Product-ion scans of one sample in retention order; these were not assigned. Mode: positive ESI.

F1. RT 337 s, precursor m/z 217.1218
161.0518: 366 | 146.0935: 1000 | 133.1241: 341 | 133.0300: 659 | 130.0809: 854 | 121.1032: 903

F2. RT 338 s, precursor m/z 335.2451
333.2026: 1000 | 332.6705: 778 | 319.2833: 597 | 318.3949: 611 | 291.0102: 542 | 263.2527: 736 | 259.8668: 556 | 252.2148: 444 | 240.1287: 708 | 236.1792: 653 | 225.0552: 723 | 223.1307: 431 | 185.0468: 570 | 163.8930: 625 | 151.1202: 862 | 142.8310: 764 | 120.0849: 681 | 119.0860: 528

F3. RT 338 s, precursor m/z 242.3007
240.2706: 427 | 220.1472: 647 | 205.1829: 691 | 197.1082: 559 | 176.9110: 529 | 139.1049: 485 | 135.0438: 1000 | 131.0042: 676 | 125.1042: 691 | 115.8806: 427

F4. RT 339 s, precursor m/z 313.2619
311.1754: 415 | 311.1222: 521 | 299.1497: 382 | 296.2242: 569 | 295.2245: 1000 | 278.2126: 521 | 277.2172: 886 | 265.0268: 431 | 247.1363: 455 | 245.0664: 521 | 242.9432: 471 | 211.1725: 398 | 209.1530: 504 | 183.1404: 764 | 159.0177: 374 | 142.9381: 366 | 128.0462: 439 | 123.1155: 480

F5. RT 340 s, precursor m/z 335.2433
333.3136: 571 | 333.1755: 553 | 320.2515: 411 | 318.3845: 286 | 316.3070: 643 | 295.1602: 661 | 293.1498: 589 | 291.1700: 785 | 273.0092: 339 | 272.2338: 750 | 266.2060: 750 | 260.0916: 839 | 229.1220: 571 | 169.0696: 804 | 137.0704: 1000 | 118.9341: 607

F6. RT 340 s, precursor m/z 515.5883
515.5841: 348 | 513.3476: 330 | 467.7975: 235 | 379.2766: 222 | 327.2231: 253 | 303.2150: 244 | 299.8456: 231 | 264.2258: 231 | 263.2337: 385 | 259.2842: 489 | 258.2808: 1000 | 258.0832: 303 | 239.2108: 249 | 229.1853: 222 | 137.0961: 231 | 133.0853: 253 | 130.0493: 258 | 111.1190: 226

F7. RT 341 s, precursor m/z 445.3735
442.3524: 719 | 427.2735: 606 | 419.2315: 606 | 407.3091: 620 | 403.1987: 719 | 399.7017: 691 | 373.2002: 691 | 351.2087: 705 | 349.0117: 620 | 326.2987: 578 | 291.1900: 620 | 282.2813: 564 | 246.2891: 592 | 245.2284: 676 | 230.1078: 691 | 199.1663: 1000 | 179.9708: 845 | 126.0475: 789

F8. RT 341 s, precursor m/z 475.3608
456.2899: 776 | 397.1435: 810 | 371.0964: 914 | 366.2435: 759 | 347.2553: 793 | 338.2105: 776 | 304.2586: 1000 | 299.0016: 776 | 275.1934: 759 | 265.1676: 776 | 265.1385: 862 | 257.1948: 776 | 199.1642: 828 | 183.1592: 776 | 181.1206: 966 | 173.1277: 776 | 123.0095: 793 | 109.1016: 914

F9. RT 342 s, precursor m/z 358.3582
356.6712: 322 | 356.2203: 349 | 339.3021: 408 | 326.2478: 250 | 323.3040: 263 | 322.3105: 1000 | 320.2834: 316 | 313.1467: 303 | 311.3181: 250 | 298.1659: 270 | 292.3084: 296 | 291.2843: 263 | 267.2652: 276 | 226.2240: 290 | 206.0618: 441 | 171.0756: 309 | 135.0437: 257 | 105.0694: 316

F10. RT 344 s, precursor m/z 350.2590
348.2914: 173 | 341.0609: 179 | 331.2351: 274 | 321.1961: 201 | 314.2223: 296 | 312.1198: 224 | 307.0948: 173 | 293.1726: 229 | 291.1939: 201 | 282.2941: 246 | 254.1153: 352 | 235.2109: 246 | 232.8909: 240 | 207.0775: 235 | 200.1713: 335 | 160.1366: 235 | 140.0360: 1000 | 122.0250: 257

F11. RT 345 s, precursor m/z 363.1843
360.3535: 695 | 345.2675: 796 | 343.1813: 712 | 325.8461: 593 | 316.9695: 542 | 305.2042: 576 | 288.2268: 610 | 265.8979: 644 | 261.1232: 661 | 250.0896: 644 | 213.0337: 762 | 199.1394: 762 | 185.8574: 627 | 182.0892: 932 | 181.0675: 932 | 139.9679: 644 | 132.9064: 1000 | 89.8605: 712

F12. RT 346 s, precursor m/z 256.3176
240.2617: 609 | 240.2062: 766 | 240.1384: 687 | 223.0420: 578 | 216.7826: 78 | 199.0131: 750 | 197.0527: 531 | 195.0408: 906 | 193.8281: 578 | 171.1515: 578 | 167.1423: 609 | 163.1502: 734 | 153.1333: 609 | 135.1181: 828 | 125.1267: 172 | 121.0991: 562 | 102.0180: 484 | 95.0845: 1000

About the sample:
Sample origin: Homo sapiens
Mass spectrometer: maXis
Sample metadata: clinical group: healthy; material: skin swab; extract: ethanol-water (1:1); method: electrospray ionization (positive), C18 reverse phase, maXis Impact
Project: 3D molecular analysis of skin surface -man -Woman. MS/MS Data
